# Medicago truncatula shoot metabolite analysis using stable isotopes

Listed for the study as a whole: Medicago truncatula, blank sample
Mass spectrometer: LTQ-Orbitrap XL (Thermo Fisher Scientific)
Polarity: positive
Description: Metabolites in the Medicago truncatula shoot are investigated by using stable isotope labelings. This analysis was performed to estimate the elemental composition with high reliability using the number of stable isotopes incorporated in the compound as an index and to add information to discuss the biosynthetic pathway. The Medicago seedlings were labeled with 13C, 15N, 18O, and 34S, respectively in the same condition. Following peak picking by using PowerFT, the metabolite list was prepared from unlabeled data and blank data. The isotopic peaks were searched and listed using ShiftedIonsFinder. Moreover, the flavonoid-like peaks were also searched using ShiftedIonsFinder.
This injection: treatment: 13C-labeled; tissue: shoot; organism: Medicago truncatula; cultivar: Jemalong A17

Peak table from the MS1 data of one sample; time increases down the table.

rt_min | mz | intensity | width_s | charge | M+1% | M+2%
29.73 | 526.266 | 1.2e5 | 12 | - | - | -
29.93 | 490.268 | 2.5e5 | 12 | - | - | -
29.93 | 491.271 | 2.0e5 | 9 | - | - | -
29.93 | 489.265 | 1.8e5 | 12 | - | - | -
29.93 | 492.275 | 1.4e5 | 9 | - | - | -
30.05 | 957.507 | 2.4e5 | 10 | 1 | 52 | -
30.17 | 488.289 | 5.5e5 | 10 | - | - | -
30.17 | 505.315 | 5.5e5 | 10 | - | - | -
30.17 | 489.292 | 5.4e5 | 10 | - | - | -
30.17 | 506.319 | 5.1e5 | 10 | - | - | -
30.17 | 487.286 | 4.1e5 | 10 | - | - | -
30.17 | 504.312 | 3.9e5 | 10 | - | - | -
30.17 | 490.296 | 3.6e5 | 10 | - | - | -
30.17 | 507.322 | 3.5e5 | 10 | 1 | 13 | -
30.17 | 432.226 | 2.6e5 | 10 | - | - | -
30.17 | 433.229 | 2.4e5 | 10 | - | - | -
30.17 | 511.274 | 2.1e5 | 10 | - | - | -
30.17 | 486.282 | 2.0e5 | 10 | - | - | -
30.17 | 431.223 | 1.9e5 | 10 | - | - | -
30.17 | 510.271 | 1.9e5 | 10 | - | - | -
30.17 | 503.309 | 1.8e5 | 10 | - | - | -
30.17 | 434.233 | 1.5e5 | 10 | - | - | -
30.17 | 512.278 | 1.4e5 | 10 | - | - | -
30.17 | 509.267 | 1.4e5 | 10 | - | - | -
30.17 | 971.487 | 1.3e5 | 12 | 1 | 56 | -
30.29 | 490.268 | 1.4e5 | 10 | - | - | -
30.37 | 576.279 | 2.8e5 | 12 | - | - | -
30.37 | 575.276 | 2.8e5 | 12 | - | - | -
30.37 | 577.282 | 2.2e5 | 12 | 1 | 53 | -
30.37 | 574.272 | 2.2e5 | 12 | - | - | -
30.37 | 684.358 | 1.7e5 | 10 | - | - | -
30.37 | 573.269 | 1.5e5 | 12 | - | - | -
30.37 | 685.361 | 1.4e5 | 10 | - | - | -
30.37 | 683.354 | 1.4e5 | 10 | - | - | -
30.37 | 682.351 | 1.3e5 | 10 | - | - | -
30.37 | 686.364 | 1.2e5 | 10 | - | - | -
30.41 | 1143.681 | 2.7e5 | 12 | 1 | 112 | -
30.41 | 1142.678 | 2.3e5 | 12 | - | - | -
30.41 | 1141.675 | 1.8e5 | 12 | - | - | -
30.41 | 1140.671 | 1.3e5 | 14 | - | - | -
30.41 | 754.414 | 1.3e5 | 10 | - | - | -
30.41 | 753.411 | 1.3e5 | 10 | - | - | -
30.41 | 760.373 | 1.3e5 | 10 | 1 | 38 | -
30.41 | 758.366 | 1.3e5 | 12 | - | - | -
30.45 | 999.657 | 4.5e5 | 12 | 1 | 96 | 83
30.45 | 998.653 | 3.9e5 | 14 | - | - | -
30.45 | 997.650 | 3.7e5 | 12 | - | - | -
30.45 | 996.647 | 3.0e5 | 12 | - | - | -
30.45 | 519.752 | 2.4e5 | 9 | 2 | 54 | -
30.45 | 995.643 | 2.3e5 | 12 | - | - | -
30.45 | 981.504 | 2.3e5 | 9 | 1 | 52 | 14
30.45 | 106.614 | 1.8e5 | 12 | - | - | -
30.45 | 994.640 | 1.7e5 | 12 | - | - | -
30.48 | 797.437 | 1.8e5 | 9 | - | - | -
30.48 | 799.444 | 1.8e5 | 9 | 1 | 43 | -
30.48 | 796.434 | 1.7e5 | 9 | - | - | -
30.48 | 798.441 | 1.7e5 | 9 | - | - | -
30.52 | 436.277 | 3.3e5 | 9 | - | - | -
30.52 | 435.274 | 3.0e5 | 9 | - | - | -
30.52 | 437.281 | 2.8e5 | 9 | 1 | 43 | -
30.52 | 434.270 | 2.7e5 | 9 | - | - | -
30.52 | 433.267 | 1.6e5 | 9 | - | - | -
30.56 | 404.250 | 4.3e5 | 9 | - | - | -
30.56 | 403.247 | 3.8e5 | 9 | - | - | -
30.56 | 402.244 | 2.4e5 | 9 | - | - | -
30.56 | 405.254 | 2.4e5 | 12 | - | - | -
30.56 | 409.206 | 2.3e5 | 9 | - | - | -
30.56 | 408.202 | 2.2e5 | 9 | - | - | -
30.56 | 233.101 | 2.2e5 | 12 | - | - | -
30.56 | 233.602 | 2.1e5 | 12 | - | - | -
30.56 | 234.104 | 1.6e5 | 12 | - | - | -
30.56 | 407.199 | 1.5e5 | 9 | - | - | -
30.56 | 410.209 | 1.4e5 | 9 | - | - | -
30.56 | 232.599 | 1.3e5 | 12 | - | - | -
30.56 | 401.240 | 1.2e5 | 9 | - | - | -
30.60 | 463.268 | 2.1e5 | 12 | - | - | -
30.60 | 464.272 | 1.7e5 | 10 | - | - | -
30.60 | 462.265 | 1.5e5 | 10 | - | - | -
30.68 | 102.034 | 3.3e5 | 191 | - | - | -
30.76 | 222.206 | 1.4e5 | 12 | - | - | -
30.76 | 223.210 | 1.3e5 | 12 | - | - | -
30.80 | 449.253 | 1.3e5 | 12 | - | - | -
30.80 | 450.256 | 1.3e5 | 12 | - | - | -
30.92 | 436.277 | 1.3e5 | 10 | - | - | -
31.24 | 994.613 | 2.4e5 | 12 | 1 | 92 | 71
31.24 | 993.610 | 2.4e5 | 12 | - | - | -
31.24 | 992.607 | 2.2e5 | 12 | - | - | -
31.24 | 991.603 | 1.5e5 | 12 | - | - | -
31.28 | 692.336 | 1.9e5 | 10 | - | - | -
31.28 | 693.339 | 1.8e5 | 10 | - | - | -
31.28 | 691.333 | 1.7e5 | 10 | - | - | -
31.28 | 694.343 | 1.5e5 | 12 | - | - | -
31.28 | 690.329 | 1.3e5 | 12 | - | - | -
31.28 | 695.346 | 1.3e5 | 12 | 1 | 53 | -
31.28 | 689.326 | 1.2e5 | 12 | - | - | -
31.47 | 475.277 | 6.8e5 | 11 | - | - | -
31.47 | 482.239 | 4.4e5 | 11 | - | - | -
31.47 | 483.243 | 4.2e5 | 11 | - | - | -
31.47 | 481.236 | 3.4e5 | 11 | - | - | -
31.47 | 474.274 | 3.3e5 | 8 | - | - | -
